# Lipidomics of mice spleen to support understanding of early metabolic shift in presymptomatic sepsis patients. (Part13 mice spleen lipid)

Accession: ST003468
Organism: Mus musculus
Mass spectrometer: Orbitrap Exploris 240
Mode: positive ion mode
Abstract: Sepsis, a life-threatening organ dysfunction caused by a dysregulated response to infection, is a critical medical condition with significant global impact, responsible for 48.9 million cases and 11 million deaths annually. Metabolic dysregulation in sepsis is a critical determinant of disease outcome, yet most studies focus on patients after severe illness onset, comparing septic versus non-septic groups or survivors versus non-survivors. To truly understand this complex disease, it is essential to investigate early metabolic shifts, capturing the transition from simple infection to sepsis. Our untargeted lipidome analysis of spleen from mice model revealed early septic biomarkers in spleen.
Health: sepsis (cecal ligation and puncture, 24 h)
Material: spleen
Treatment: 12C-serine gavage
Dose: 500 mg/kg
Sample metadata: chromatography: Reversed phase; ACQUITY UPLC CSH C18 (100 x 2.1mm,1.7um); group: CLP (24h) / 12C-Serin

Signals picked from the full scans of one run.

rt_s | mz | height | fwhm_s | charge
483 | 359.029 | 2.9e6 | 8 | -
483 | 925.114 | 1.7e6 | 8 | 1
483 | 925.427 | 1.5e6 | 8 | -
483 | 356.070 | 1.4e6 | 8 | -
483 | 371.101 | 1.3e6 | 10 | -
483 | 940.285 | 1.3e6 | 9 | 1
483 | 909.246 | 8.1e5 | 8 | -
483 | 227.022 | 8.0e5 | 7 | -
483 | 769.549 | 5.9e5 | 12 | -
483 | 344.977 | 5.8e5 | 6 | -
484 | 965.297 | 2.5e6 | 10 | -
484 | 299.062 | 2.5e6 | 8 | -
484 | 938.286 | 1.5e6 | 8 | -
484 | 927.365 | 1.4e6 | 10 | -
484 | 833.225 | 1.3e6 | 11 | -
484 | 906.314 | 8.0e5 | 7 | 1
484 | 231.571 | 7.2e5 | 8 | -
484 | 975.282 | 6.9e5 | 8 | 1
484 | 357.067 | 5.9e5 | 9 | -
484 | 227.448 | 4.7e5 | 7 | -
484 | 951.281 | 2.3e6 | 10 | -
484 | 745.174 | 2.0e6 | 8 | 1
484 | 285.010 | 1.7e6 | 8 | -
484 | 653.124 | 1.6e6 | 8 | 1
484 | 878.283 | 1.6e6 | 7 | 1
484 | 926.425 | 1.5e6 | 8 | -
484 | 958.297 | 1.4e6 | 9 | -
484 | 834.224 | 1.3e6 | 9 | 1
484 | 231.071 | 1.0e6 | 8 | -
484 | 445.120 | 9.4e5 | 6 | -
484 | 341.018 | 8.1e5 | 8 | -
484 | 892.296 | 6.8e5 | 10 | -
484 | 789.522 | 6.2e5 | 7 | -
484 | 297.083 | 5.4e5 | 10 | -
484 | 301.059 | 4.0e5 | 5 | -
484 | 270.976 | 3.4e5 | 5 | -
485 | 744.176 | 2.5e6 | 9 | -
485 | 281.051 | 7.4e5 | 8 | -
485 | 950.284 | 7.2e5 | 8 | -
485 | 372.102 | 5.7e5 | 9 | -
485 | 836.606 | 3.9e5 | 5 | -
486 | 463.131 | 2.6e5 | 14 | -
486 | 224.128 | 9.6e5 | 302 | -
487 | 796.584 | 9.7e5 | 12 | 1
487 | 788.516 | 8.1e5 | 7 | -
487 | 906.607 | 7.8e5 | 9 | 1
487 | 368.425 | 3.0e5 | 6 | -
487 | 512.416 | 2.6e5 | 32 | -
487 | 214.918 | 2.5e5 | 48 | -
488 | 396.284 | 3.7e5 | 3 | -
488 | 757.626 | 3.4e5 | 7 | -
488 | 388.254 | 2.5e5 | 51 | -
488 | 837.565 | 5.3e5 | 8 | -
489 | 866.246 | 5.7e5 | 6 | 1
489 | 554.176 | 3.1e5 | 17 | -
489 | 636.556 | 2.8e5 | 6 | -
490 | 775.595 | 2.3e6 | 10 | 1
490 | 468.389 | 2.7e5 | 60 | -
490 | 839.625 | 2.5e5 | 5 | -
490 | 817.192 | 3.0e6 | 8 | 1
490 | 692.559 | 2.2e6 | 10 | 1
490 | 812.607 | 2.1e6 | 9 | -
490 | 791.571 | 5.9e5 | 8 | -
490 | 879.242 | 5.1e5 | 8 | -
490 | 878.245 | 3.3e5 | 7 | -
490 | 893.253 | 2.8e5 | 6 | -
490 | 703.215 | 2.6e5 | 10 | -
491 | 912.292 | 1.9e6 | 10 | 1
491 | 745.153 | 7.2e5 | 6 | 1
492 | 738.505 | 6.4e5 | 8 | -
492 | 840.587 | 4.6e5 | 10 | 1
492 | 858.227 | 3.3e5 | 8 | -
492 | 666.603 | 2.7e5 | 7 | -
493 | 832.582 | 5.5e5 | 9 | 1
494 | 792.552 | 1.4e6 | 9 | 1
494 | 647.459 | 2.6e5 | 7 | -
494 | 1164.138 | 8.3e5 | 9 | 1
494 | 1220.199 | 5.3e5 | 8 | 1
494 | 813.610 | 4.4e5 | 10 | -
494 | 274.274 | 2.7e5 | 56 | -
494 | 739.507 | 2.4e5 | 9 | -
495 | 747.573 | 2.6e6 | 12 | -
495 | 821.617 | 6.8e5 | 10 | 1
495 | 806.567 | 1.7e6 | 10 | 1
495 | 1106.170 | 7.0e5 | 9 | 1
495 | 788.556 | 6.3e5 | 8 | 1
495 | 854.461 | 4.1e5 | 9 | 1
495 | 822.540 | 3.7e5 | 7 | 1
495 | 987.219 | 2.8e5 | 14 | 1
496 | 804.264 | 1.3e6 | 8 | 1
496 | 792.493 | 3.8e5 | 9 | -
496 | 787.480 | 3.3e5 | 9 | -
496 | 772.517 | 2.4e5 | 9 | -
496 | 797.161 | 2.4e5 | 9 | 1
497 | 741.195 | 1.6e6 | 8 | 1
497 | 781.188 | 2.9e5 | 9 | -
497 | 1104.170 | 6.7e5 | 9 | 1
497 | 371.240 | 4.7e5 | 12 | -
498 | 770.510 | 1.8e6 | 9 | 1
498 | 818.279 | 8.7e5 | 9 | 1
498 | 786.476 | 6.0e5 | 9 | -
498 | 832.295 | 3.8e5 | 6 | 1
498 | 1161.233 | 3.1e5 | 9 | 1
498 | 1496.049 | 2.6e5 | 6 | 1
499 | 910.218 | 1.1e6 | 8 | 1
499 | 546.486 | 2.7e5 | 5 | 1
500 | 861.620 | 3.4e5 | 12 | -
500 | 524.504 | 3.0e5 | 8 | 1
500 | 506.493 | 2.7e5 | 7 | 1
500 | 986.221 | 2.5e5 | 15 | -
501 | 969.260 | 3.8e5 | 10 | -
501 | 700.235 | 1.9e6 | 8 | 1
502 | 860.616 | 5.6e5 | 12 | -
503 | 968.260 | 3.9e5 | 11 | -
503 | 970.257 | 3.1e5 | 10 | 1
503 | 940.229 | 2.8e5 | 9 | 1
505 | 836.198 | 3.4e5 | 14 | 1
507 | 778.538 | 4.7e5 | 9 | 1
507 | 764.521 | 3.3e5 | 12 | 1
507 | 814.560 | 2.7e6 | 9 | 1
507 | 792.553 | 1.4e6 | 9 | 1
507 | 838.560 | 6.4e5 | 10 | 1
507 | 966.309 | 2.6e5 | 15 | -
508 | 638.270 | 2.0e6 | 7 | 1
508 | 836.542 | 2.4e5 | 11 | -
511 | 796.527 | 3.9e5 | 13 | 1
514 | 596.169 | 2.1e6 | 7 | 1
514 | 822.600 | 4.9e5 | 13 | 1
514 | 844.622 | 2.6e5 | 11 | -
516 | 734.527 | 2.4e5 | 8 | -
516 | 818.567 | 2.4e5 | 10 | 1
517 | 724.528 | 4.4e5 | 8 | -
517 | 779.614 | 4.5e5 | 8 | 1
518 | 771.600 | 6.6e5 | 11 | -
519 | 742.575 | 4.7e5 | 10 | 1
520 | 982.185 | 1.4e6 | 8 | 1
520 | 790.572 | 8.0e5 | 9 | 1
521 | 1010.216 | 1.0e6 | 9 | 1
521 | 996.201 | 4.9e5 | 9 | 1
521 | 288.922 | 2.4e5 | 38 | -
521 | 954.154 | 2.3e6 | 9 | 1
521 | 975.082 | 2.6e5 | 9 | 1
522 | 750.544 | 1.2e6 | 10 | 1
522 | 1074.288 | 3.2e5 | 9 | 1
523 | 852.231 | 4.4e5 | 9 | 1
523 | 875.182 | 3.9e5 | 8 | -
523 | 876.183 | 3.5e5 | 8 | 1
523 | 910.218 | 6.0e5 | 12 | 1
524 | 700.235 | 1.4e6 | 15 | 1
524 | 938.248 | 2.4e5 | 11 | 1
525 | 880.261 | 3.5e5 | 9 | 1
528 | 711.566 | 5.2e5 | 9 | 1
529 | 760.199 | 3.3e5 | 10 | 1
529 | 772.585 | 2.5e6 | 12 | 1
529 | 932.622 | 4.3e5 | 9 | 1
529 | 878.559 | 2.6e5 | 10 | 1
531 | 766.538 | 1.0e6 | 15 | 1
532 | 742.538 | 1.5e6 | 10 | 1
535 | 800.559 | 5.8e5 | 9 | 1
535 | 653.454 | 2.8e5 | 7 | 1
536 | 816.588 | 2.4e6 | 12 | 1
536 | 797.616 | 1.9e6 | 14 | -
536 | 1160.232 | 1.4e6 | 10 | 1
536 | 1163.231 | 1.1e6 | 10 | 1
536 | 1148.216 | 3.6e5 | 11 | 1
536 | 637.480 | 3.2e5 | 7 | 1
536 | 632.525 | 2.9e5 | 7 | -
536 | 1146.215 | 2.8e5 | 11 | 1
536 | 831.465 | 2.7e5 | 11 | -
537 | 1132.201 | 6.4e5 | 10 | 1
537 | 746.509 | 3.0e6 | 10 | 1
537 | 886.632 | 1.7e6 | 9 | 1
537 | 1448.048 | 1.3e6 | 7 | 1
537 | 799.603 | 4.3e5 | 15 | 1
538 | 1162.232 | 1.5e6 | 11 | -
538 | 768.494 | 6.9e5 | 10 | 1
538 | 808.479 | 4.1e5 | 9 | 1
538 | 236.168 | 2.6e5 | 15 | -
539 | 832.584 | 1.6e6 | 9 | 1
539 | 371.240 | 5.1e5 | 14 | 1
539 | 852.250 | 2.7e5 | 16 | -
539 | 798.600 | 9.3e5 | 15 | -
539 | 762.476 | 8.9e5 | 10 | 1
539 | 830.462 | 5.1e5 | 10 | -
539 | 848.558 | 3.7e5 | 7 | 1
540 | 842.604 | 2.8e5 | 8 | 1
541 | 753.585 | 8.8e5 | 9 | 1
541 | 724.594 | 3.9e5 | 8 | -
541 | 1100.267 | 3.4e5 | 9 | -
541 | 1103.265 | 3.2e5 | 7 | -
542 | 968.295 | 4.6e5 | 7 | 1
543 | 983.312 | 9.7e5 | 7 | 1
543 | 1044.203 | 2.0e6 | 14 | 1
543 | 892.214 | 1.8e6 | 9 | -
543 | 893.211 | 1.7e6 | 9 | 1
543 | 856.583 | 1.4e6 | 10 | 1
543 | 766.573 | 1.2e6 | 10 | 1
543 | 714.250 | 1.1e6 | 9 | 1
543 | 982.313 | 8.9e5 | 8 | -
543 | 954.283 | 8.9e5 | 8 | -
543 | 909.227 | 4.5e5 | 7 | -
543 | 872.555 | 4.2e5 | 7 | 1
543 | 1101.268 | 4.2e5 | 10 | -
543 | 1049.199 | 3.7e5 | 16 | -
543 | 801.161 | 3.6e5 | 7 | -
543 | 1474.061 | 3.2e5 | 4 | -
544 | 926.251 | 2.7e6 | 9 | 1
544 | 891.212 | 1.9e6 | 9 | -
544 | 955.282 | 9.9e5 | 8 | 1
544 | 911.218 | 5.1e5 | 10 | -
544 | 986.309 | 3.2e5 | 7 | -
544 | 556.443 | 2.9e5 | 7 | -
544 | 788.488 | 2.7e5 | 3 | -
544 | 1075.290 | 3.2e5 | 5 | -
545 | 1458.088 | 9.3e5 | 8 | 1
545 | 526.431 | 3.3e5 | 66 | -
545 | 908.240 | 3.1e5 | 5 | -
546 | 910.220 | 6.5e5 | 12 | -
546 | 570.457 | 2.8e5 | 32 | -
546 | 848.513 | 2.5e5 | 4 | -
546 | 754.541 | 2.3e6 | 10 | 1
546 | 792.553 | 6.5e5 | 10 | 1
546 | 841.527 | 6.1e5 | 12 | -
546 | 1128.815 | 4.8e5 | 10 | 2
547 | 860.614 | 1.4e6 | 10 | 1
547 | 1047.200 | 1.2e6 | 14 | 1
547 | 1120.323 | 7.9e5 | 7 | 2
547 | 1479.622 | 6.2e5 | 7 | -
547 | 886.512 | 6.0e5 | 11 | 1
547 | 918.523 | 5.2e5 | 13 | -
547 | 1155.324 | 4.7e5 | 4 | -
547 | 834.498 | 4.6e5 | 13 | 1
547 | 788.536 | 2.5e5 | 7 | -
548 | 1484.104 | 2.1e6 | 9 | 1
548 | 746.059 | 1.9e6 | 7 | 1
548 | 768.553 | 1.3e6 | 12 | 1
548 | 386.762 | 9.2e5 | 9 | -
548 | 1146.328 | 8.4e5 | 9 | -
548 | 807.661 | 7.3e5 | 10 | 1
548 | 1490.115 | 7.2e5 | 7 | 1
548 | 825.544 | 6.1e5 | 9 | -
548 | 762.031 | 5.5e5 | 10 | -
548 | 1123.333 | 5.1e5 | 8 | 2
548 | 1102.261 | 4.9e5 | 4 | -
548 | 793.626 | 3.8e5 | 14 | -
548 | 222.112 | 3.6e5 | 16 | -
548 | 748.530 | 2.7e5 | 5 | -
548 | 913.220 | 2.6e5 | 7 | -
548 | 227.448 | 2.6e5 | 3 | -
548 | 735.641 | 1.4e6 | 10 | -
548 | 754.046 | 1.3e6 | 9 | -
548 | 1147.334 | 1.0e6 | 7 | 2
548 | 808.584 | 4.7e5 | 5 | -
548 | 702.213 | 4.0e5 | 72 | -
548 | 1131.322 | 3.1e5 | 6 | -
548 | 808.494 | 2.9e5 | 12 | -
548 | 751.591 | 2.8e5 | 11 | -
548 | 821.533 | 2.5e5 | 5 | -
549 | 735.504 | 2.0e6 | 7 | -
549 | 757.052 | 1.7e6 | 8 | -
549 | 1112.337 | 7.2e5 | 8 | 2
549 | 1480.622 | 5.5e5 | 3 | -
549 | 788.039 | 5.0e5 | 9 | -
549 | 892.537 | 3.7e5 | 16 | -
550 | 745.558 | 1.6e6 | 7 | 1
550 | 814.512 | 5.4e5 | 8 | -
550 | 735.437 | 4.9e5 | 9 | -
550 | 761.533 | 4.8e5 | 10 | -
550 | 858.596 | 3.9e5 | 18 | -
550 | 818.524 | 1.8e6 | 11 | 1
550 | 824.542 | 1.3e6 | 10 | -
550 | 1146.833 | 1.2e6 | 7 | -
550 | 203.086 | 8.6e5 | 10 | -
550 | 1480.121 | 7.6e5 | 6 | -
550 | 735.684 | 7.1e5 | 9 | -
550 | 1154.818 | 5.5e5 | 7 | -
550 | 762.544 | 5.5e5 | 11 | -
550 | 1128.312 | 5.1e5 | 6 | -
550 | 775.531 | 4.6e5 | 10 | -
550 | 739.587 | 4.0e5 | 5 | -
550 | 803.550 | 3.8e5 | 10 | -
550 | 862.554 | 3.5e5 | 11 | -
550 | 919.527 | 3.5e5 | 11 | -
550 | 227.451 | 3.1e5 | 10 | -
551 | 893.541 | 5.2e5 | 12 | -
551 | 854.516 | 3.0e5 | 9 | -
551 | 954.502 | 2.7e5 | 5 | -
552 | 734.637 | 3.0e6 | 4 | -
552 | 822.625 | 8.1e5 | 5 | 1
552 | 792.588 | 6.9e5 | 12 | -
552 | 787.539 | 6.4e5 | 7 | -
552 | 387.263 | 3.6e5 | 11 | -
552 | 890.530 | 7.2e5 | 12 | 1
552 | 780.556 | 4.0e5 | 10 | -
552 | 792.624 | 2.5e5 | 7 | -
553 | 490.425 | 1.4e6 | 8 | 1
553 | 473.399 | 7.8e5 | 8 | 1
553 | 546.488 | 7.3e5 | 8 | 1
553 | 463.131 | 2.6e5 | 11 | -
554 | 532.473 | 4.4e5 | 10 | 1
554 | 594.243 | 9.6e5 | 9 | 1
554 | 518.457 | 7.4e5 | 7 | 1
556 | 895.186 | 5.1e5 | 7 | 1
559 | 1194.818 | 1.3e6 | 9 | 1
559 | 1215.746 | 8.3e5 | 8 | 1
559 | 1222.849 | 4.5e5 | 7 | 1
559 | 563.467 | 2.8e5 | 8 | -
560 | 1199.770 | 3.3e5 | 8 | 1
560 | 1236.856 | 2.6e5 | 6 | 1
560 | 236.168 | 2.4e5 | 15 | -
560 | 820.203 | 2.4e5 | 9 | -
560 | 862.633 | 1.0e6 | 12 | -
561 | 1196.825 | 4.5e5 | 8 | -
562 | 776.559 | 1.7e6 | 18 | 1
562 | 762.237 | 5.5e5 | 11 | 1
563 | 867.543 | 3.3e5 | 14 | -
564 | 726.543 | 1.8e6 | 16 | 1
564 | 760.239 | 9.4e5 | 12 | 1
564 | 783.067 | 4.9e5 | 11 | -
564 | 700.528 | 2.7e6 | 10 | 1
564 | 760.494 | 1.8e6 | 14 | 1
564 | 706.574 | 1.2e6 | 11 | 1
564 | 834.219 | 1.1e6 | 9 | 1
564 | 761.470 | 4.7e5 | 14 | -
564 | 944.540 | 4.6e5 | 12 | -
564 | 851.558 | 4.0e5 | 9 | -
564 | 819.636 | 3.6e5 | 13 | -
564 | 840.528 | 3.2e5 | 14 | -
564 | 818.640 | 3.2e5 | 13 | -
564 | 920.562 | 3.0e5 | 12 | -
564 | 760.416 | 2.4e5 | 5 | -
565 | 399.770 | 6.1e5 | 14 | -
565 | 845.540 | 5.4e5 | 14 | -
565 | 760.727 | 3.2e5 | 6 | -
566 | 779.560 | 6.4e5 | 9 | 2
566 | 916.549 | 5.5e5 | 12 | 1
566 | 912.528 | 4.7e5 | 14 | -
566 | 1185.354 | 3.1e5 | 3 | -
566 | 814.053 | 2.6e5 | 12 | 2
566 | 987.545 | 2.5e5 | 10 | -
566 | 757.621 | 7.8e5 | 9 | 1
566 | 850.556 | 6.3e5 | 13 | -
566 | 919.558 | 3.3e5 | 14 | -
566 | 1159.851 | 2.5e5 | 7 | -
567 | 771.573 | 3.7e5 | 10 | 2
567 | 400.272 | 2.7e5 | 10 | -
568 | 844.537 | 9.8e5 | 14 | -
568 | 852.248 | 5.3e5 | 24 | -
568 | 776.233 | 4.7e5 | 19 | 1
568 | 813.550 | 3.1e5 | 12 | 1
568 | 945.545 | 3.0e5 | 10 | -
568 | 1185.856 | 2.9e5 | 7 | -
568 | 913.528 | 2.6e5 | 14 | -
568 | 731.541 | 2.4e5 | 6 | -
568 | 1105.170 | 1.5e6 | 10 | 1
568 | 1104.171 | 1.4e6 | 9 | -
568 | 880.533 | 3.0e5 | 15 | -
569 | 760.467 | 8.1e5 | 16 | -
569 | 1160.233 | 5.0e5 | 7 | -
569 | 1162.234 | 4.4e5 | 10 | -
569 | 985.238 | 2.9e5 | 8 | 1
569 | 859.306 | 5.1e5 | 9 | -
569 | 730.539 | 4.4e5 | 7 | -
569 | 283.175 | 2.8e5 | 61 | -
569 | 834.678 | 2.8e5 | 10 | -
569 | 832.294 | 2.7e5 | 9 | 1
569 | 908.241 | 2.6e5 | 6 | -
569 | 984.241 | 2.6e5 | 8 | -
570 | 860.330 | 1.2e6 | 8 | 1
570 | 956.281 | 1.1e6 | 11 | 1
570 | 866.268 | 6.1e5 | 7 | 1
570 | 865.267 | 5.5e5 | 10 | -
570 | 359.029 | 4.3e5 | 6 | -
571 | 874.343 | 1.5e6 | 10 | 1
571 | 955.283 | 1.1e6 | 11 | -
571 | 891.211 | 1.0e6 | 11 | 1
571 | 801.160 | 6.5e5 | 12 | -
571 | 802.162 | 5.9e5 | 10 | -
571 | 798.599 | 3.8e5 | 10 | 1
571 | 1163.232 | 3.3e5 | 12 | 1
571 | 910.226 | 3.0e5 | 12 | -
571 | 804.160 | 2.5e5 | 13 | -
571 | 299.062 | 6.4e5 | 9 | -
571 | 839.211 | 4.6e5 | 8 | 1
571 | 833.673 | 4.5e5 | 12 | -
571 | 355.070 | 4.2e5 | 10 | -
571 | 845.292 | 4.2e5 | 9 | -
571 | 916.117 | 3.3e5 | 12 | -
571 | 274.274 | 2.9e5 | 23 | -
571 | 512.416 | 2.8e5 | 5 | 1
572 | 741.195 | 9.0e5 | 8 | -
572 | 864.266 | 8.3e5 | 8 | -
572 | 819.179 | 7.5e5 | 9 | 1
572 | 742.196 | 6.9e5 | 9 | 1
572 | 968.294 | 6.2e5 | 11 | 1
572 | 819.199 | 4.7e5 | 6 | 1
572 | 947.180 | 3.6e5 | 12 | 1
573 | 760.513 | 5.3e5 | 5 | -
573 | 803.162 | 4.9e5 | 9 | -
573 | 931.199 | 4.1e5 | 9 | 1
